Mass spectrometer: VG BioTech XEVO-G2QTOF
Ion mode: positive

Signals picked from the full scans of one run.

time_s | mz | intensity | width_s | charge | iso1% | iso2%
604 | 99.513 | 1.2e2 | 1 | - | - | -
604 | 160.096 | 1.6e2 | 4 | - | - | -
604 | 148.060 | 2.0e2 | 3 | - | - | -
605 | 130.050 | 2.5e2 | 2 | - | - | -
605 | 281.241 | 2.1e2 | 2 | - | - | -
605 | 279.158 | 3.0e2 | 3 | - | - | -
605 | 283.258 | 2.6e2 | 5 | - | - | -
605 | 151.034 | 2.2e2 | 6 | - | - | -
605 | 132.530 | 1.2e2 | 2 | - | - | -
605 | 205.085 | 1.9e2 | 4 | - | - | -
605 | 156.991 | 1.8e2 | 4 | - | - | -
605 | 127.035 | 1.3e2 | 2 | - | - | -
605 | 449.111 | 2.0e2 | 3 | - | - | -
605 | 317.115 | 1.4e2 | 2 | - | - | -
606 | 223.986 | 2.2e2 | 5 | - | - | -
606 | 171.149 | 2.0e2 | 6 | - | - | -
606 | 281.251 | 1.3e2 | 4 | - | - | -
606 | 102.034 | 1.1e2 | 2 | - | - | -
606 | 109.523 | 1.1e2 | 2 | - | - | -
606 | 381.076 | 1.1e2 | 1 | - | - | -
606 | 101.071 | 1.9e2 | 2 | - | - | -
607 | 141.982 | 2.4e2 | 2 | - | - | -
607 | 281.245 | 1.5e2 | 3 | 1 | 18 | -
607 | 113.014 | 2.4e2 | 2 | - | - | -
607 | 163.044 | 2.0e2 | 3 | - | - | -
607 | 113.018 | 4.0e2 | 2 | - | - | -
607 | 110.020 | 1.9e2 | 1 | - | - | -
607 | 182.963 | 1.7e2 | 4 | - | - | -
607 | 151.038 | 1.5e2 | 3 | - | - | -
607 | 279.238 | 1.1e2 | 3 | - | - | -
608 | 94.046 | 2.5e2 | 3 | - | - | -
608 | 140.997 | 1.8e2 | 2 | - | - | -
608 | 91.505 | 4.0e2 | 2 | - | - | -
608 | 182.958 | 1.9e2 | 1 | - | - | -
608 | 317.115 | 1.1e2 | 2 | - | - | -
609 | 284.908 | 1.8e2 | 1 | - | - | -
609 | 279.163 | 1.5e2 | 2 | - | - | -
609 | 224.165 | 1.7e2 | 4 | - | - | -
609 | 251.141 | 1.6e2 | 1 | - | - | -
609 | 241.213 | 1.2e2 | 1 | - | - | -
609 | 176.096 | 1.2e2 | 2 | - | - | -
610 | 131.533 | 2.1e2 | 5 | - | - | -
610 | 186.983 | 2.6e2 | 5 | - | - | -
610 | 449.103 | 1.9e2 | 1 | - | - | -
610 | 85.077 | 1.2e2 | 2 | - | - | -
610 | 223.990 | 2.3e2 | 5 | - | - | -
610 | 132.533 | 1.2e2 | 2 | - | - | -
611 | 85.073 | 1.3e2 | 3 | - | - | -
611 | 139.990 | 4.1e2 | 2 | - | - | -
611 | 255.233 | 1.3e2 | 3 | - | - | -
611 | 195.993 | 1.2e2 | 5 | - | - | -
611 | 224.159 | 1.5e2 | 5 | - | - | -
611 | 156.994 | 1.3e2 | 7 | - | - | -
611 | 171.146 | 1.2e2 | 4 | - | - | -
612 | 132.528 | 1.5e2 | 3 | - | - | -
613 | 178.990 | 1.3e2 | 4 | - | - | -
613 | 141.982 | 1.7e2 | 4 | - | - | -
614 | 91.499 | 1.4e2 | 3 | - | - | -
614 | 188.956 | 1.3e2 | 4 | - | - | -
614 | 131.531 | 1.6e2 | 3 | - | - | -
614 | 149.026 | 1.9e2 | 1 | - | - | -
614 | 160.096 | 1.7e2 | 2 | - | - | -
614 | 148.058 | 2.0e2 | 3 | - | - | -
614 | 188.951 | 1.3e2 | 4 | - | - | -
614 | 153.125 | 1.2e2 | 4 | - | - | -
615 | 224.163 | 2.7e2 | 2 | - | - | -
615 | 132.531 | 1.8e2 | 1 | - | - | -
615 | 128.106 | 2.6e2 | 2 | - | - | -
615 | 205.198 | 1.1e2 | 1 | - | - | -
615 | 182.961 | 2.5e2 | 3 | - | - | -
615 | 297.238 | 1.1e2 | 2 | - | - | -
615 | 156.990 | 1.9e2 | 2 | - | - | -
615 | 151.035 | 1.8e2 | 3 | - | - | -
615 | 321.217 | 1.1e2 | 2 | - | - | -
616 | 112.518 | 4.1e2 | 2 | - | - | -
616 | 223.987 | 3.5e2 | 1 | - | - | -
616 | 149.023 | 1.8e2 | 2 | - | - | -
616 | 101.069 | 1.6e2 | 1 | - | - | -
616 | 267.269 | 1.5e2 | 2 | - | - | -
616 | 149.928 | 1.4e2 | 2 | - | - | -
616 | 297.248 | 1.4e2 | 2 | - | - | -
616 | 449.098 | 2.6e2 | 1 | - | - | -
616 | 110.018 | 2.0e2 | 7 | - | - | -
616 | 141.986 | 1.8e2 | 2 | - | - | -
616 | 186.976 | 1.6e2 | 2 | - | - | -
616 | 255.231 | 1.6e2 | 2 | - | - | -
616 | 130.049 | 1.9e2 | 7 | - | - | -
616 | 147.077 | 1.9e2 | 1 | - | - | -
616 | 313.902 | 1.5e2 | 1 | - | - | -
616 | 158.958 | 1.3e2 | 3 | - | - | -
616 | 140.995 | 2.2e2 | 2 | - | - | -
616 | 73.531 | 1.2e2 | 3 | - | - | -
617 | 131.533 | 2.8e2 | 5 | - | - | -
617 | 143.955 | 1.5e2 | 2 | - | - | -
617 | 163.038 | 3.3e2 | 4 | 1 | 19 | -
617 | 149.932 | 1.4e2 | 6 | - | - | -
617 | 284.905 | 1.2e2 | 2 | - | - | -
617 | 160.980 | 1.1e2 | 2 | - | - | -
617 | 85.076 | 1.4e2 | 3 | - | - | -
617 | 321.223 | 1.4e2 | 4 | - | - | -
618 | 183.175 | 1.6e2 | 1 | - | - | -
618 | 148.061 | 1.3e2 | 3 | - | - | -
618 | 284.916 | 1.2e2 | 2 | - | - | -
618 | 114.016 | 1.1e2 | 4 | - | - | -
618 | 449.107 | 2.5e2 | 1 | - | - | -
618 | 381.079 | 2.0e2 | 1 | - | - | -
618 | 160.097 | 1.6e2 | 2 | - | - | -
619 | 241.216 | 1.3e2 | 2 | - | - | -
619 | 113.017 | 4.1e2 | 3 | - | - | -
619 | 284.267 | 1.5e2 | 1 | - | - | -
619 | 297.237 | 1.4e2 | 2 | - | - | -
619 | 147.935 | 1.3e2 | 1 | - | - | -
619 | 130.052 | 2.5e2 | 1 | - | - | -
619 | 91.505 | 2.5e2 | 1 | - | - | -
619 | 176.089 | 2.1e2 | 3 | - | - | -
619 | 153.126 | 1.3e2 | 3 | - | - | -
619 | 268.075 | 1.3e2 | 3 | - | - | -
619 | 151.035 | 1.2e2 | 2 | - | - | -
619 | 158.961 | 1.2e2 | 6 | - | - | -
620 | 141.982 | 1.8e2 | 3 | - | - | -
620 | 182.960 | 1.7e2 | 1 | - | - | -
620 | 186.983 | 2.8e2 | 2 | - | - | -
620 | 90.510 | 2.6e2 | 1 | - | - | -
620 | 188.957 | 1.7e2 | 1 | - | - | -
620 | 224.165 | 1.7e2 | 4 | - | - | -
620 | 110.019 | 1.5e2 | 3 | - | - | -
620 | 185.984 | 1.5e2 | 1 | - | - | -
620 | 339.158 | 1.2e2 | 2 | - | - | -
621 | 128.106 | 2.4e2 | 4 | - | - | -
621 | 281.246 | 1.9e2 | 2 | - | - | -
621 | 297.242 | 1.3e2 | 4 | - | - | -
621 | 313.271 | 1.2e2 | 3 | - | - | -
621 | 284.910 | 2.2e2 | 4 | - | - | -
621 | 190.959 | 2.0e2 | 1 | - | - | -
621 | 267.268 | 1.5e2 | 6 | - | - | -
621 | 148.064 | 1.4e2 | 3 | - | - | -
621 | 353.089 | 1.5e2 | 4 | - | - | -
622 | 186.981 | 3.7e2 | 15 | - | - | -
622 | 94.044 | 3.1e2 | 7 | - | - | -
622 | 224.158 | 1.9e2 | 2 | - | - | -
622 | 149.024 | 1.6e2 | 3 | - | - | -
623 | 112.518 | 3.2e2 | 4 | - | - | -
623 | 148.060 | 2.0e2 | 4 | - | - | -
623 | 85.075 | 1.8e2 | 3 | - | - | -
623 | 99.513 | 1.4e2 | 4 | - | - | -
624 | 281.255 | 1.6e2 | 3 | - | - | -
624 | 151.038 | 1.4e2 | 4 | - | - | -
624 | 110.020 | 2.4e2 | 1 | - | - | -
624 | 284.264 | 1.4e2 | 1 | - | - | -
624 | 297.249 | 1.2e2 | 6 | - | - | -
625 | 284.916 | 2.0e2 | 3 | - | - | -
625 | 91.499 | 1.2e2 | 4 | - | - | -
625 | 151.033 | 1.5e2 | 4 | - | - | -
625 | 142.992 | 1.3e2 | 2 | - | - | -
625 | 228.232 | 1.2e2 | 2 | - | - | -
626 | 101.071 | 1.3e2 | 7 | - | - | -
626 | 132.530 | 1.3e2 | 7 | - | - | -
626 | 140.996 | 2.1e2 | 2 | - | - | -
626 | 158.958 | 1.2e2 | 1 | - | - | -
626 | 178.990 | 1.4e2 | 6 | - | - | -
626 | 99.512 | 1.6e2 | 2 | - | - | -
627 | 301.217 | 2.1e2 | 2 | - | - | -
627 | 449.113 | 2.0e2 | 3 | - | - | -
627 | 148.063 | 1.7e2 | 2 | - | - | -
627 | 173.126 | 1.2e2 | 2 | - | - | -
627 | 147.077 | 1.1e2 | 4 | - | - | -
627 | 449.105 | 2.6e2 | 2 | - | - | -
627 | 130.050 | 2.5e2 | 5 | - | - | -
627 | 109.521 | 1.2e2 | 3 | - | - | -
627 | 85.076 | 1.6e2 | 3 | - | - | -
628 | 297.243 | 1.9e2 | 2 | - | - | -
628 | 284.914 | 1.9e2 | 2 | - | - | -
628 | 158.960 | 1.2e2 | 2 | - | - | -
628 | 173.132 | 3.3e2 | 2 | - | - | -
628 | 255.212 | 2.6e2 | 1 | - | - | -
628 | 355.100 | 1.5e2 | 8 | - | - | -
628 | 224.984 | 1.2e2 | 2 | - | - | -
628 | 182.960 | 2.2e2 | 3 | - | - | -
628 | 284.267 | 1.8e2 | 3 | - | - | -
628 | 91.006 | 1.2e2 | 1 | - | - | -
629 | 301.221 | 2.2e2 | 4 | - | - | -
629 | 112.518 | 2.9e2 | 2 | - | - | -
630 | 186.980 | 3.2e2 | 3 | - | - | -
630 | 112.523 | 1.1e2 | 3 | - | - | -
630 | 188.960 | 3.4e2 | 1 | - | - | -
630 | 255.230 | 2.5e2 | 1 | - | - | -
630 | 223.982 | 2.2e2 | 2 | - | - | -
630 | 148.064 | 1.5e2 | 2 | - | - | -
631 | 114.016 | 1.4e2 | 5 | - | - | -
631 | 99.511 | 1.1e2 | 2 | - | - | -
631 | 449.104 | 2.9e2 | 2 | - | - | -
631 | 255.208 | 1.9e2 | 2 | - | - | -
631 | 284.903 | 1.9e2 | 4 | - | - | -
631 | 281.247 | 1.4e2 | 5 | - | - | -
631 | 195.990 | 1.1e2 | 5 | - | - | -
631 | 223.992 | 2.6e2 | 1 | - | - | -
631 | 186.985 | 2.5e2 | 3 | - | - | -
631 | 160.982 | 1.5e2 | 5 | - | - | -
632 | 158.958 | 1.8e2 | 4 | - | - | -
632 | 147.931 | 1.6e2 | 3 | - | - | -
